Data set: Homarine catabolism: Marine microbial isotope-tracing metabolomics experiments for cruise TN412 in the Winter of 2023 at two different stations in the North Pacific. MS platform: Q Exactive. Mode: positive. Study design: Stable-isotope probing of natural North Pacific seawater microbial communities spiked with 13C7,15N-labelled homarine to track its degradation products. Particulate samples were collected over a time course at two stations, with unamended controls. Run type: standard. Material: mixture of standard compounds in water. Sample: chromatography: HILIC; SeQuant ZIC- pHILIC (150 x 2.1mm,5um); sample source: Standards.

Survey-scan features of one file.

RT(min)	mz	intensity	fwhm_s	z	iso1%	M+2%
10.04	83.038	5.2e4	7	-	-	-
10.04	179.997	4.8e4	7	-	-	-
10.04	152.047	4.6e4	8	-	-	-
10.06	93.022	1.1e5	105	-	-	-
10.06	94.547	7.3e4	9	-	-	-
10.09	143.049	1.7e5	42	-	-	-
10.09	95.050	9.5e4	46	-	-	-
10.09	178.123	7.4e4	23	-	-	-
10.09	140.997	6.1e4	17	-	-	-
10.09	216.096	5.4e4	8	-	-	-
10.09	123.980	4.8e4	12	-	-	-
10.10	105.074	1.5e5	71	-	-	-
10.10	238.988	4.7e4	34	-	-	-
10.10	265.177	4.4e4	12	-	-	-
10.12	142.638	1.4e5	11	-	-	-
10.12	143.527	1.3e5	11	-	-	-
10.12	131.709	1.2e5	7	-	-	-
10.12	132.497	9.7e4	8	-	-	-
10.12	92.071	8.4e4	15	-	-	-
10.12	215.088	6.4e4	25	-	-	-
10.12	226.108	5.4e4	36	-	-	-
10.13	68.050	1.1e5	7	-	-	-
10.15	241.019	9.4e4	26	-	-	-
10.15	88.113	8.4e4	37	-	-	-
10.15	274.274	6.4e4	19	-	-	-
10.15	198.997	6.2e4	8	-	-	-
10.16	67.055	6.6e4	19	-	-	-
10.18	141.006	1.2e5	6	-	-	-
10.18	84.045	9.5e4	26	-	-	-
10.19	94.546	8.7e4	26	-	-	-
10.19	184.030	6.7e4	11	-	-	-
10.22	125.071	2.6e5	4	-	-	-
10.22	112.051	2.4e5	3	-	-	-
10.22	117.066	2.3e5	5	-	-	-
10.22	108.056	2.0e5	5	-	-	-
10.22	195.088	1.4e5	5	-	-	-
10.22	122.097	7.5e4	19	-	-	-
10.22	168.069	7.3e4	10	-	-	-
10.22	198.186	4.8e4	7	-	-	-
10.22	60.082	4.6e4	10	-	-	-
10.22	101.985	3.4e4	7	-	-	-
10.24	240.143	5.3e4	8	-	-	-
10.24	60.058	4.8e4	10	-	-	-
10.24	129.066	4.7e4	7	-	-	-
10.24	227.018	4.5e4	5	-	-	-
10.25	142.055	4.4e4	6	-	-	-
10.27	251.985	5.9e4	47	-	-	-
10.27	354.099	4.7e4	7	-	-	-
10.29	111.040	6.4e4	13	-	-	-
10.29	368.098	3.6e4	8	-	-	-
10.30	447.160	2.1e5	15	-	-	-
10.30	88.048	1.3e5	19	-	-	-
10.30	407.166	9.1e4	27	-	-	-
10.32	147.115	1.0e5	17	-	-	-
10.32	284.295	6.0e4	11	-	-	-
10.32	162.985	5.6e4	8	-	-	-
10.32	235.006	4.6e4	11	-	-	-
10.32	483.230	4.6e4	16	-	-	-
10.33	136.062	6.0e4	11	-	-	-
10.33	313.176	4.8e4	9	-	-	-
10.33	159.031	4.7e4	8	-	-	-
10.33	324.077	4.6e4	13	-	-	-
10.33	193.134	3.6e4	7	-	-	-
10.33	284.197	3.0e4	16	-	-	-
10.35	260.055	1.3e5	12	-	-	-
10.35	60.045	1.2e5	19	-	-	-
10.35	404.571	1.0e5	20	-	-	-
10.35	244.119	8.1e4	23	-	-	-
10.35	241.010	6.0e4	14	-	-	-
10.35	116.107	6.0e4	17	-	-	-
10.35	448.162	5.0e4	13	-	-	-
10.35	221.026	4.9e4	7	-	-	-
10.36	178.015	1.0e5	9	-	-	-
10.36	443.082	6.2e4	7	-	-	-
10.36	62.019	5.2e4	13	-	-	-
10.36	120.024	4.5e4	8	-	-	-
10.36	167.047	4.5e4	5	-	-	-
10.38	219.029	2.4e5	13	-	-	-
10.38	159.077	1.0e5	11	-	-	-
10.38	300.035	7.4e4	17	-	-	-
10.38	73.029	7.0e4	7	-	-	-
10.38	808.135	6.9e4	20	-	-	-
10.38	467.069	5.7e4	12	-	-	-
10.38	479.081	5.5e4	19	-	-	-
10.38	177.055	4.6e4	21	-	-	-
10.38	400.245	4.6e4	72	-	-	-
10.38	265.177	4.0e4	8	-	-	-
10.39	61.011	5.3e4	6	-	-	-
10.39	392.288	3.6e4	16	-	-	-
10.41	111.056	2.8e5	4	-	-	-
10.41	233.114	2.4e5	5	-	-	-
10.41	232.120	2.3e5	5	-	-	-
10.41	82.538	2.2e5	23	-	-	-
10.41	89.072	2.1e5	5	-	-	-
10.41	142.061	2.0e5	10	-	-	-
10.41	127.087	1.8e5	11	-	-	-
10.41	100.040	1.8e5	9	-	-	-
10.41	195.088	1.7e5	5	-	-	-
10.41	134.072	1.7e5	5	-	-	-
10.41	87.056	1.6e5	6	-	-	-
10.41	81.045	1.5e5	14	-	-	-
10.41	103.087	1.2e5	8	-	-	-
10.41	141.066	1.2e5	5	-	-	-
10.41	111.067	1.1e5	9	-	-	-
10.41	217.108	1.0e5	8	-	-	-
10.41	105.070	9.3e4	7	-	-	-
10.41	270.148	8.5e4	18	-	-	-
10.41	95.025	8.3e4	29	-	-	-
10.41	88.051	8.1e4	11	-	-	-
10.41	257.153	7.4e4	14	-	-	-
10.41	405.072	7.3e4	13	-	-	-
10.41	114.055	6.6e4	10	-	-	-
10.42	157.036	8.0e4	12	-	-	-
10.42	242.045	5.5e4	9	-	-	-
10.42	60.082	3.8e4	10	-	-	-
10.44	488.177	7.7e4	10	-	-	-
10.44	161.096	5.6e4	31	-	-	-
10.44	293.055	5.5e4	8	-	-	-
10.46	293.063	2.4e5	9	-	-	-
10.46	223.064	2.2e5	11	-	-	-
10.46	358.171	1.1e5	10	-	-	-
10.46	316.161	8.9e4	8	-	-	-
10.46	318.103	7.2e4	9	-	-	-
10.46	135.130	7.0e4	7	-	-	-
10.46	145.050	6.8e4	8	-	-	-
10.46	73.066	5.2e4	29	-	-	-
10.46	110.097	4.4e4	91	-	-	-
10.46	183.161	3.8e4	19	-	-	-
10.46	134.081	2.9e4	8	-	-	-
10.47	85.029	1.5e5	11	-	-	-
10.47	94.546	1.1e5	20	-	-	-
10.47	142.086	5.3e4	29	-	-	-
10.47	248.170	4.5e4	25	-	-	-
10.49	112.051	2.7e5	4	-	-	-
10.49	113.071	2.5e5	4	-	-	-
10.49	125.071	2.4e5	4	-	-	-
10.49	166.098	2.2e5	5	-	-	-
10.49	89.072	1.8e5	4	-	-	-
10.49	108.056	1.3e5	3	-	-	-
10.49	277.077	1.2e5	9	-	-	-
10.49	129.066	1.2e5	5	-	-	-
10.49	123.056	1.0e5	14	-	-	-
10.49	113.109	8.9e4	4	-	-	-
10.49	141.113	8.1e4	8	-	-	-
10.49	104.107	6.8e4	15	-	-	-
10.49	60.057	5.0e4	3	-	-	-
10.50	324.077	6.5e4	19	-	-	-
10.50	299.059	6.0e4	7	-	-	-
10.50	75.045	5.6e4	9	-	-	-
10.50	93.041	5.1e4	17	-	-	-
10.50	205.090	3.3e4	9	-	-	-
10.53	458.116	1.6e5	25	-	-	-
10.53	256.111	7.5e4	12	-	-	-
10.53	127.039	5.8e4	11	-	-	-
10.53	162.985	5.5e4	12	-	-	-
10.53	103.051	4.2e4	10	-	-	-
10.53	228.233	3.9e4	11	-	-	-
10.53	399.109	2.6e4	7	-	-	-
10.55	213.094	7.6e4	10	-	-	-
10.55	290.269	3.2e4	9	-	-	-
10.56	140.997	3.7e4	10	-	-	-
10.56	223.097	3.0e4	23	-	-	-
10.56	179.997	2.8e4	9	-	-	-
10.56	284.988	2.7e4	6	-	-	-
10.58	94.547	9.0e4	22	-	-	-
10.58	83.536	3.7e4	21	-	-	-
10.58	109.102	3.3e4	20	-	-	-
10.58	150.027	3.2e4	9	-	-	-
10.59	257.267	2.6e4	11	-	-	-
10.61	87.092	3.6e4	7	-	-	-
10.62	236.113	3.6e4	6	-	-	-
10.62	216.006	3.5e4	23	-	-	-
10.62	187.144	3.2e4	14	-	-	-
10.64	157.097	3.0e4	15	-	-	-
10.64	64.017	2.8e4	11	-	-	-
10.65	113.109	1.3e5	12	-	-	-
10.65	168.044	5.1e4	42	-	-	-
10.65	265.177	3.8e4	20	-	-	-
10.65	91.042	3.5e4	20	-	-	-
10.65	333.082	3.5e4	21	-	-	-
10.65	69.045	3.5e4	11	-	-	-
10.67	95.050	8.4e4	7	-	-	-
10.67	200.041	5.5e4	16	-	-	-
10.67	239.985	3.9e4	21	-	-	-
10.67	215.089	3.7e4	5	-	-	-
10.67	167.068	3.6e4	8	-	-	-
10.67	130.933	3.2e4	16	-	-	-
10.68	201.039	3.8e4	10	-	-	-
10.68	120.972	3.3e4	15	-	-	-
10.68	171.138	2.9e4	8	-	-	-
10.70	226.022	4.3e4	25	-	-	-
10.70	120.048	4.0e4	10	-	-	-
10.70	241.067	3.7e4	5	-	-	-
10.70	154.948	3.1e4	18	-	-	-
10.71	234.185	3.7e4	5	-	-	-
10.71	281.047	3.4e4	5	-	-	-
10.73	165.051	9.6e4	9	-	-	-
10.73	113.110	8.8e4	6	-	-	-
10.73	284.295	6.1e4	193	-	-	-
10.73	158.154	4.5e4	16	-	-	-
10.73	173.993	4.2e4	18	-	-	-
10.73	160.013	4.1e4	8	-	-	-
10.73	124.025	3.8e4	7	-	-	-
10.73	98.995	3.0e4	6	-	-	-
10.73	151.525	2.7e4	5	-	-	-
10.73	126.092	2.6e4	23	-	-	-
10.73	84.064	2.6e4	10	-	-	-
10.74	96.089	2.0e5	320	-	-	-
10.74	459.076	1.1e5	11	-	-	-
10.74	77.039	5.8e4	48	-	-	-
10.74	259.148	4.6e4	9	-	-	-
10.74	217.107	4.4e4	20	-	-	-
10.74	179.997	3.9e4	4	-	-	-
10.74	80.021	3.5e4	8	-	-	-
10.74	97.089	3.3e4	24	-	-	-
10.74	238.988	3.1e4	18	-	-	-
10.76	190.957	5.4e4	16	-	-	-
10.76	135.102	3.8e4	17	-	-	-
10.76	195.975	3.8e4	18	-	-	-
10.76	222.113	3.4e4	13	-	-	-
10.76	105.045	3.3e4	23	-	-	-
10.77	182.024	4.5e4	19	-	-	-
10.77	354.099	3.9e4	19	-	-	-
10.77	160.023	3.6e4	24	-	-	-
10.77	132.966	3.5e4	12	-	-	-
10.77	150.562	2.9e4	7	-	-	-
10.77	116.989	2.7e4	17	-	-	-
10.79	103.051	2.9e4	8	-	-	-
10.82	245.048	6.2e4	8	-	-	-
10.84	183.087	2.5e5	11	-	-	-
10.84	336.326	5.7e4	45	-	-	-
10.84	125.020	4.9e4	78	-	-	-
10.84	147.065	4.3e4	9	-	-	-
10.84	340.348	2.8e4	6	-	-	-
10.85	165.076	8.2e4	8	-	-	-
10.85	262.060	6.9e4	8	-	-	-
10.85	200.113	5.7e4	12	-	-	-
10.85	263.099	4.6e4	12	-	-	-
10.85	286.062	4.5e4	6	-	-	-
10.87	185.092	5.4e4	10	-	-	-
10.87	236.074	4.3e4	32	-	-	-
10.87	193.134	4.0e4	35	-	-	-
10.88	163.073	1.8e5	9	-	-	-
10.88	194.078	1.3e5	9	-	-	-
10.88	60.045	1.3e5	28	-	-	-
10.88	225.072	8.6e4	8	-	-	-
10.88	161.542	6.7e4	8	-	-	-
10.88	180.160	6.2e4	15	-	-	-
10.88	162.613	5.9e4	8	-	-	-
10.88	69.034	5.5e4	8	-	-	-
10.88	198.185	5.4e4	28	-	-	-
10.88	129.055	3.8e4	8	-	-	-
10.88	111.805	3.3e4	17	-	-	-
10.90	70.066	1.5e5	13	-	-	-
10.90	95.050	8.4e4	5	-	-	-
10.90	131.034	6.6e4	6	-	-	-
10.90	131.082	6.0e4	10	-	-	-
10.90	250.051	5.4e4	8	-	-	-
10.90	263.112	4.9e4	14	-	-	-
10.90	383.218	3.3e4	5	-	-	-
10.91	91.055	1.2e5	5	-	-	-
10.91	242.127	1.0e5	11	-	-	-
10.91	204.053	7.0e4	23	-	-	-
10.91	491.110	6.6e4	15	-	-	-
10.91	447.159	6.4e4	10	-	-	-
10.91	121.570	6.3e4	13	-	-	-
10.91	452.218	5.8e4	5	-	-	-
10.91	412.057	5.4e4	12	-	-	-
10.91	252.068	5.0e4	12	-	-	-
10.91	85.029	4.5e4	6	-	-	-
10.91	197.140	3.9e4	8	-	-	-
10.93	304.126	1.6e5	12	-	-	-
10.93	94.546	9.7e4	8	-	-	-
10.93	73.533	5.3e4	17	-	-	-
10.93	266.099	4.7e4	6	-	-	-
10.93	245.096	3.9e4	13	-	-	-
10.93	274.274	3.7e4	12	-	-	-
10.93	114.128	3.6e4	38	-	-	-
10.93	303.091	3.3e4	6	-	-	-
10.93	234.185	2.7e4	10	-	-	-
10.94	110.072	2.8e5	4	-	-	-
10.94	137.082	2.7e5	4	-	-	-
10.94	97.077	2.3e5	4	-	-	-
10.94	140.082	2.3e5	5	-	-	-
10.94	101.071	2.2e5	4	-	-	-
10.94	122.072	1.8e5	5	-	-	-
10.94	126.066	1.7e5	4	-	-	-
10.94	123.067	1.6e5	3	-	-	-
10.94	170.093	1.5e5	10	-	-	-
10.94	112.051	1.3e5	4	-	-	-
10.94	138.055	1.2e5	4	-	-	-
10.94	136.087	1.1e5	5	-	-	-
10.94	85.077	1.0e5	4	-	-	-
10.94	138.066	9.7e4	5	-	-	-
10.94	152.057	8.3e4	5	-	-	-
10.94	243.135	7.9e4	10	-	-	-
10.94	128.082	6.9e4	3	-	-	-
10.94	168.113	6.5e4	8	-	-	-
10.94	109.076	6.1e4	14	-	-	-
10.94	108.056	6.0e4	5	-	-	-
10.94	265.177	3.8e4	17	-	-	-
10.94	120.056	3.3e4	9	-	-	-
10.96	281.110	4.1e4	15	-	-	-
10.96	124.004	3.7e4	11	-	-	-
10.96	217.107	3.2e4	5	-	-	-
10.96	226.180	2.8e4	17	-	-	-
10.96	450.095	2.8e4	6	-	-	-
10.97	113.110	1.0e5	24	-	-	-
10.97	257.153	3.0e4	20	-	-	-
11.00	256.165	2.6e4	7	-	-	-
11.02	126.092	2.9e4	68	-	-	-
11.03	450.078	1.1e5	11	-	-	-
11.03	152.057	9.2e4	11	-	-	-
11.03	229.088	4.2e4	20	-	-	-
11.03	130.086	3.7e4	44	-	-	-
11.03	140.107	3.2e4	10	-	-	-
11.05	112.051	5.7e4	6	-	-	-
11.08	368.037	4.1e4	13	-	-	-
11.08	156.052	3.1e4	6	-	-	-
11.08	120.066	2.9e4	7	-	-	-
11.08	242.020	2.8e4	7	-	-	-
11.08	556.024	2.8e4	6	-	-	-
11.09	94.546	1.1e5	8	-	-	-
11.09	95.050	8.0e4	15	-	-	-
11.09	555.021	3.8e4	13	-	-	-
11.09	409.051	2.7e4	10	-	-	-
11.09	63.064	2.6e4	9	-	-	-
11.11	304.248	2.7e4	12	-	-	-
11.13	241.155	6.1e4	80	-	-	-
11.14	140.082	2.5e5	4	-	-	-
11.14	143.082	2.3e5	4	-	-	-
11.14	137.082	2.3e5	3	-	-	-
11.14	97.077	2.1e5	4	-	-	-
11.14	123.067	1.9e5	4	-	-	-
11.14	136.087	1.4e5	4	-	-	-
11.14	126.066	1.4e5	4	-	-	-
11.14	85.077	1.0e5	4	-	-	-
11.14	112.051	7.1e4	6	-	-	-
11.14	108.056	6.6e4	5	-	-	-
11.14	272.970	5.0e4	39	-	-	-
11.16	97.017	3.1e4	17	-	-	-
11.17	86.097	1.6e5	40	-	-	-
11.17	97.089	3.3e4	94	-	-	-
11.17	257.267	2.7e4	6	-	-	-
11.20	143.049	2.4e5	65	-	-	-
11.20	237.987	1.2e5	24	-	-	-
11.20	95.050	9.6e4	5	-	-	-
11.20	195.975	5.1e4	24	-	-	-
11.20	124.004	3.2e4	18	-	-	-
11.20	226.053	3.2e4	54	-	-	-
11.20	242.020	2.9e4	33	-	-	-
11.22	120.056	5.1e4	5	-	-	-
11.22	96.045	4.3e4	21	-	-	-
11.23	71.061	2.5e5	8	-	-	-
11.23	103.087	2.3e5	4	-	-	-
11.23	69.045	2.0e5	6	-	-	-
11.23	108.056	2.0e5	4	-	-	-
11.23	111.056	2.0e5	4	-	-	-
11.23	207.124	2.0e5	5	-	-	-
11.23	142.061	2.0e5	4	-	-	-
11.23	87.056	1.9e5	4	-	-	-
11.23	195.088	1.8e5	3	-	-	-
11.23	129.066	1.8e5	4	-	-	-
11.23	60.045	1.7e5	56	-	-	-
11.23	232.120	1.7e5	7	-	-	-
11.23	109.076	1.7e5	5	-	-	-
11.23	60.065	1.7e5	390	-	-	-
11.23	176.093	1.5e5	4	-	-	-
11.23	81.045	1.4e5	6	-	-	-
11.23	94.546	1.2e5	12	-	-	-
11.23	123.056	1.2e5	4	-	-	-
11.23	117.103	1.2e5	6	-	-	-
11.23	103.051	1.1e5	5	-	-	-
11.23	233.114	1.1e5	4	-	-	-
11.23	236.114	1.1e5	7	-	-	-
11.23	96.056	9.4e4	7	-	-	-
11.23	88.051	8.6e4	4	-	-	-
11.23	111.067	8.6e4	5	-	-	-
11.23	105.070	8.0e4	7	-	-	-
11.23	130.061	7.3e4	5	-	-	-
11.23	244.119	7.3e4	5	-	-	-
11.23	72.045	6.6e4	5	-	-	-
11.23	115.050	6.2e4	4	-	-	-
11.23	60.058	5.5e4	8	-	-	-
11.23	139.050	5.3e4	14	-	-	-
11.23	107.061	5.2e4	6	-	-	-
11.23	168.069	4.5e4	25	-	-	-
11.23	120.973	4.4e4	10	-	-	-
11.23	248.170	3.4e4	37	-	-	-
11.23	115.123	3.1e4	11	-	-	-
11.23	170.129	3.1e4	12	-	-	-
11.26	112.062	6.6e4	17	-	-	-
11.26	215.089	4.6e4	6	-	-	-
11.26	218.003	3.1e4	25	-	-	-
11.28	238.988	5.4e4	18	-	-	-
11.28	496.918	2.6e4	19	-	-	-
11.30	192.138	2.8e4	18	-	-	-
11.31	102.092	1.7e5	255	-	-	-
11.31	241.004	3.3e4	69	-	-	-
11.31	213.094	3.1e4	16	-	-	-
